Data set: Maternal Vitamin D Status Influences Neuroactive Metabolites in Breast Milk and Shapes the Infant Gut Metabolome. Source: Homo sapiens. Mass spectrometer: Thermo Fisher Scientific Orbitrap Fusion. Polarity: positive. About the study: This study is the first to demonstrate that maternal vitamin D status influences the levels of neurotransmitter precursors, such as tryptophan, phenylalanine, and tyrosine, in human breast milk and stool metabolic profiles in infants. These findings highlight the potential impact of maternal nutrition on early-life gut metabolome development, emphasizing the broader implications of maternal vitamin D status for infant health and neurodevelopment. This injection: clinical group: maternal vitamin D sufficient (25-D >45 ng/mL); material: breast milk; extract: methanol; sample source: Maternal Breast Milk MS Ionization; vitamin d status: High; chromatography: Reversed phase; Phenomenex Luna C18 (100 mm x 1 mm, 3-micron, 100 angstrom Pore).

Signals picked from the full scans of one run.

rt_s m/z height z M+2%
1515 371.341 2.0e4 - -
1515 608.524 1.4e4 - -
1515 219.618 1.2e4 - -
1515 371.301 7.1e4 - -
1515 285.242 2.2e4 - -
1515 365.245 1.8e4 2 -
1515 241.630 1.5e4 - -
1516 190.001 2.8e4 - -
1516 211.206 2.1e4 - -
1517 331.213 6.7e4 2 -
1517 303.253 2.9e4 - -
1517 482.335 1.5e4 2 -
1517 191.996 1.2e4 - -
1517 222.114 6.7e4 2 -
1517 332.211 3.0e4 2 -
1517 402.170 2.1e4 - -
1517 191.617 2.0e4 - -
1518 220.116 1.6e4 - -
1518 229.216 1.4e4 - -
1518 195.088 6.6e4 - -
1518 621.519 1.3e4 - -
1518 369.319 1.2e4 - -
1521 371.366 2.0e4 - -
1522 372.304 2.0e4 - -
1523 144.982 1.2e5 - -
1523 147.065 9.6e4 - -
1525 371.301 8.4e4 - -
1525 147.065 9.6e4 - -
1525 371.227 1.3e4 1 -
1528 371.350 1.2e4 - -
1528 112.520 1.4e4 - -
1529 434.301 1.4e4 - -
1529 371.289 1.3e4 - -
1529 174.957 2.0e4 - -
1530 147.065 8.8e4 - -
1531 371.301 7.1e4 - -
1532 371.261 1.3e4 - -
1533 213.611 2.1e4 - -
1534 284.911 3.4e4 - -
1535 147.065 9.2e4 - -
1535 372.304 1.7e4 - -
1537 371.329 7.3e4 - -
1539 372.304 1.6e4 - -
1541 434.300 1.2e4 - -
1541 371.266 1.6e4 - -
1542 220.539 1.5e4 - -
1542 147.065 8.6e4 - -
1543 371.301 8.3e4 1 -
1543 380.737 1.2e4 - -
1545 147.065 8.8e4 - -
1546 333.300 1.5e4 - -
1548 371.301 7.9e4 - -
1549 228.232 1.8e4 - -
1549 141.983 9.3e4 - -
1549 371.262 1.6e4 - -
1549 289.274 1.5e4 - -
1549 425.214 2.8e4 1 -
1550 340.285 1.8e4 - -
1550 112.520 1.2e4 - -
1551 379.739 2.2e4 - -
1552 403.232 4.4e4 - -
1552 434.301 1.2e4 - -
1552 371.345 1.2e4 - -
1552 371.332 5.4e4 - -
1553 371.301 8.7e4 1 -
1553 385.294 1.7e4 - -
1553 307.190 1.3e4 - -
1554 371.364 1.7e4 - -
1554 363.311 1.9e4 1 -
1557 371.227 1.3e4 - -
1558 371.367 1.7e4 - -
1558 336.326 1.4e4 - -
1559 319.284 1.7e4 - -
1559 112.520 1.3e4 - -
1560 286.906 1.7e4 - -
1560 372.304 1.6e4 - -
1560 380.236 2.4e4 - -
1561 341.266 1.8e4 - -
1562 165.983 1.7e4 - -
1562 195.088 5.7e4 - -
1562 111.522 3.4e4 - -
1562 371.287 1.4e4 - -
1563 379.238 4.0e4 - -
1563 275.258 2.1e4 - -
1564 371.301 7.1e4 - -
1565 146.980 7.1e4 - -
1565 371.263 1.5e4 - -
1567 371.292 1.7e4 - -
1567 371.365 1.6e4 - -
1568 129.055 1.2e5 - -
1568 371.301 7.0e4 1 -
1572 228.124 3.5e4 2 -
1574 141.983 9.1e4 - -
1575 434.301 1.3e4 - -
1576 372.304 1.5e4 - -
1577 206.106 5.1e4 2 -
1577 207.103 2.2e4 - -
1577 370.314 1.6e4 - -
1577 112.018 1.1e5 - -
1577 383.244 1.3e4 2 -
1579 337.274 3.8e4 1 -
1579 355.284 3.1e4 1 -
1579 263.237 2.6e4 1 -
1579 434.301 1.4e4 - -
1580 226.619 3.2e4 - -
1580 434.300 1.5e4 - -
1583 371.301 6.9e4 - -
1584 165.983 1.2e4 - -
1586 112.018 1.1e5 - -
1586 297.189 1.6e4 - -
1586 147.065 7.4e4 - -
1586 371.301 6.8e4 - -
1587 522.597 5.0e4 1 -
1587 403.248 1.7e4 - -
1588 146.980 7.5e4 1 -
1589 547.439 2.5e4 - -
1592 434.301 1.4e4 - -
1592 371.265 1.5e4 - -
1592 165.983 1.5e4 - -
1593 407.279 1.7e4 1 -
1593 372.304 1.5e4 - -
1593 251.047 1.4e4 - -
1595 371.367 1.3e4 - -
1595 371.339 2.2e4 - -
1596 112.018 1.0e5 - -
1596 147.065 7.0e4 - -
1596 335.151 6.0e4 1 40
1596 622.522 1.2e4 - -
1596 279.232 1.3e4 - -
1597 372.304 1.2e4 - -
1598 149.931 6.4e4 - -
1598 352.321 1.9e4 - -
1599 129.055 8.9e4 - -
1599 263.237 1.5e4 1 -
1599 337.274 1.2e4 - -
1599 206.106 3.4e4 - -
1600 207.103 1.4e4 - -
1600 226.619 2.3e4 2 -
1600 371.227 1.2e4 - -
1601 147.065 6.8e4 - -
1603 112.018 1.1e5 - -
1603 147.931 6.7e4 - -
1604 371.303 3.4e4 - -
1604 371.301 6.3e4 1 -
1604 147.065 6.6e4 - -
1605 526.431 1.4e4 1 -
1605 641.571 1.6e4 - -
1608 112.018 1.1e5 - -
1608 434.301 1.4e4 - -
1609 411.797 1.7e4 - -
1610 351.224 1.8e4 - -
1610 451.341 1.4e4 - -
1611 371.301 4.4e4 - -
1611 482.405 1.7e4 1 -
1611 371.364 1.4e4 - -
1613 371.346 1.2e4 - -
1614 147.065 6.2e4 - -
1614 421.352 1.6e4 1 -
1615 399.308 2.8e4 - -
1615 438.379 1.9e4 1 -
1615 548.441 1.3e4 - -
1615 434.301 1.3e4 - -
1616 112.018 1.1e5 - -
1616 377.326 3.0e4 - -
1616 394.353 2.2e4 - -
1616 367.189 1.4e4 - -
1617 443.334 2.4e4 - -
1617 350.326 1.7e4 1 -
1619 371.367 1.3e4 - -
1621 355.282 2.8e4 - -
1621 141.983 8.1e4 - -
1623 147.065 6.1e4 - -
1623 371.335 3.2e4 - -
1624 147.065 5.8e4 - -
1625 146.980 8.3e4 - -
1625 371.301 4.2e4 - -
1625 622.522 1.3e4 - -
1626 129.055 7.8e4 - -
1626 434.301 1.4e4 - -
1627 550.628 8.6e4 1 8
1627 147.931 6.6e4 - -
1629 112.018 1.0e5 - -
1631 147.065 5.1e4 - -
1631 235.634 1.8e4 - -
1632 371.338 1.2e4 - -
1633 146.980 8.0e4 - -
1633 256.263 5.4e4 - -
1633 427.245 1.4e4 - -
1634 141.983 6.6e4 - -
1635 112.018 9.1e4 - -
1636 146.980 8.5e4 - -
1638 434.301 1.4e4 - -
1638 147.931 6.8e4 - -
1638 371.329 5.5e4 - -
1641 112.018 8.5e4 - -
1642 165.942 1.3e4 - -
1642 149.023 2.4e4 - -
1643 146.980 8.6e4 - -
1643 149.931 5.9e4 - -
1643 371.328 5.2e4 - -
1644 236.130 8.1e4 1 -
1644 214.619 1.9e4 2 -
1647 162.076 6.6e4 - -
1647 547.439 2.9e4 - -
1647 315.280 2.7e4 - -
1647 357.746 1.5e4 - -
1647 233.634 1.4e4 - -
1647 434.301 1.4e4 - -
1647 237.129 1.3e4 2 -
1647 190.001 2.6e4 - -
1647 236.632 2.1e4 - -
1648 525.882 1.9e4 - -
1649 255.646 1.9e4 - -
1649 214.619 1.9e4 - -
1649 625.557 7.1e4 1 8
1649 239.237 2.9e4 1 -
1649 559.433 2.4e4 1 -
1649 533.456 1.8e4 - -
1649 451.341 1.8e4 1 -
1649 641.477 1.7e4 - -
1650 524.382 7.9e4 2 -
1650 371.327 5.8e4 - -
1650 360.242 5.5e4 2 -
1650 235.634 5.0e4 - -
1650 517.392 2.8e4 1 -
1650 641.571 1.9e4 - -
1650 507.404 1.6e4 - -
1650 573.454 1.4e4 1 -
1650 543.407 1.3e4 1 -
1650 129.055 5.8e4 - -
1650 257.248 1.8e4 1 -
1650 618.483 1.2e4 - -
1650 544.398 1.2e4 2 -
1651 434.301 1.5e4 - -
1652 371.328 4.4e4 - -
1653 146.980 8.4e4 - -
1657 234.097 1.4e4 - -
1659 112.018 7.8e4 - -
1661 147.931 6.6e4 - -
1661 379.238 1.8e4 - -
1662 371.298 2.2e4 - -
1663 112.018 6.8e4 - -
1664 371.329 4.3e4 - -
1664 503.431 2.7e4 1 -
1664 434.301 2.2e4 - -
1664 533.456 1.7e4 - -
1665 580.493 1.1e5 - -
1665 338.342 1.1e5 1 -
1665 146.980 9.3e4 - -
1665 475.399 4.3e4 1 -
1665 173.078 3.4e4 - -
1665 121.966 3.2e4 - -
1665 595.405 1.5e4 - -
1665 451.342 1.4e4 1 -
1665 529.428 1.4e4 - -
1665 463.378 1.3e4 - -
1665 379.739 1.3e4 - -
1665 619.409 1.3e4 - -
1666 112.018 7.1e4 - -
1666 371.333 1.6e4 - -
1666 129.055 5.1e4 - -
1666 587.428 1.2e4 - -
1669 139.988 1.1e5 - -
1670 255.646 1.4e4 - -
1671 360.242 1.4e4 - -
1672 112.018 6.5e4 - -
1672 236.130 4.5e4 - -
1672 195.123 3.5e4 - -
1673 129.055 5.0e4 - -
1673 637.305 4.8e4 1 -
1673 359.244 4.6e4 2 -
1673 147.065 3.7e4 - -
1673 434.301 1.9e4 - -
1673 642.574 1.5e4 - -
1673 190.001 1.3e4 - -
1673 629.517 1.2e4 - -
1673 313.274 1.0e5 1 -
1673 639.555 3.1e4 - -
1673 625.558 1.7e4 - -
1674 507.404 1.4e4 1 -
1674 583.433 2.0e4 - -
1674 559.433 1.6e4 1 -
1674 236.632 1.4e4 - -
1674 580.529 1.3e4 - -
1676 331.284 4.0e4 - -
1676 529.428 1.4e4 - -
1677 167.941 1.3e4 - -
1678 146.980 8.9e4 - -
1678 339.289 8.3e4 1 -
1678 371.297 1.9e4 - -
1679 111.020 1.1e5 - -
1679 129.055 4.2e4 1 -
1679 357.300 3.0e4 - -
1680 188.958 7.7e4 1 100
1681 149.931 6.6e4 - -
1682 146.980 9.2e4 - -
1682 139.988 9.0e4 - -
1682 547.439 8.3e4 1 -
1682 112.018 6.0e4 - -
1682 337.167 4.9e4 - -
1682 434.301 2.5e4 - -
1682 533.456 2.5e4 - -
1682 640.558 1.7e4 - -
1682 281.248 1.6e4 - -
1682 147.931 6.9e4 - -
1682 371.300 2.0e4 - -
1685 529.461 4.1e4 1 -
1685 147.065 3.3e4 - -
1685 531.408 2.6e4 - -
1685 641.571 1.9e4 - -
1685 339.163 1.6e4 - -
1685 473.384 1.6e4 - -
1685 519.441 1.3e4 - -
1685 371.329 2.7e4 - -
1687 139.988 1.2e5 - -
1687 146.980 9.5e4 - -
1687 603.492 1.1e5 - -
1687 621.519 8.8e4 1 -
1687 562.454 5.2e4 - -
1687 425.287 1.8e4 1 -
1687 354.337 1.6e4 - -
1687 476.402 1.3e4 - -
1689 457.350 2.2e4 - -
1689 452.394 1.2e4 - -
1690 146.980 9.4e4 - -
1690 115.964 1.9e4 - -
1691 112.018 6.1e4 - -
1691 195.123 3.5e4 - -
1693 146.980 8.6e4 - -
1695 146.980 1.0e5 - -
1695 371.301 2.2e4 - -
1695 151.096 1.2e4 - -
1696 595.406 1.6e4 - -
1696 604.486 5.8e4 - -
1696 566.476 2.6e4 - -
1696 548.441 2.2e4 - -
1696 503.431 2.1e4 - -
1696 391.342 2.1e4 1 -
1696 641.571 1.9e4 - -
1696 533.387 1.6e4 - -
1696 413.324 1.5e4 - -
1696 408.368 1.4e4 - -
1696 597.428 1.4e4 - -
1696 507.404 1.2e4 - -
1696 473.384 1.2e4 - -
1697 391.203 1.6e4 - -
1697 580.530 1.3e4 1 -
1698 162.076 6.0e4 - -
1699 139.988 1.0e5 - -
1699 146.980 9.3e4 - -
1699 129.055 3.6e4 - -
1699 573.454 2.1e4 - -
1699 369.298 1.4e4 - -
1699 339.289 1.2e4 - -
1705 139.988 9.2e4 - -
1705 434.301 1.8e4 - -
1706 146.980 9.1e4 - -
1706 129.055 2.9e4 - -
1706 365.105 2.1e4 - -
1706 551.632 1.2e4 - -
1706 111.522 1.4e4 - -
1707 371.301 2.0e4 - -
1709 146.980 9.3e4 - -
1709 139.988 9.2e4 - -
1710 139.988 9.5e4 - -
1710 129.055 2.8e4 1 -
1710 566.476 2.6e4 - -
1710 561.418 1.3e4 - -
1713 129.055 2.4e4 - -
1717 111.020 7.9e4 - -
1717 139.988 7.6e4 - -
1717 615.465 2.5e4 - -
1717 129.055 2.4e4 - -
1718 146.980 9.9e4 - -
1718 182.009 2.0e4 - -
1718 371.302 1.5e4 - -
1718 195.123 3.3e4 - -
1718 144.066 2.4e4 - -
1718 132.102 2.3e4 - -
1718 160.097 2.0e4 - -
1719 437.236 1.4e4 - -
1720 325.113 1.8e4 - -
1721 581.496 4.8e4 1 -
1721 639.555 2.8e4 1 -
1721 129.055 2.7e4 - -
1721 573.454 2.1e4 - -
1721 514.425 1.9e4 - -
1721 522.597 1.6e4 - -
1722 433.298 1.2e5 1 9
1722 621.519 9.7e4 1 11
1722 139.988 9.6e4 - -
1722 529.461 9.0e4 1 9
1722 517.392 5.5e4 1 -
1722 617.480 4.2e4 1 -
1722 531.408 3.0e4 1 -
1722 577.395 2.7e4 1 -
1722 605.426 2.4e4 1 -
1722 543.408 2.4e4 - -
1722 533.387 2.1e4 - -
1722 605.488 1.9e4 - -
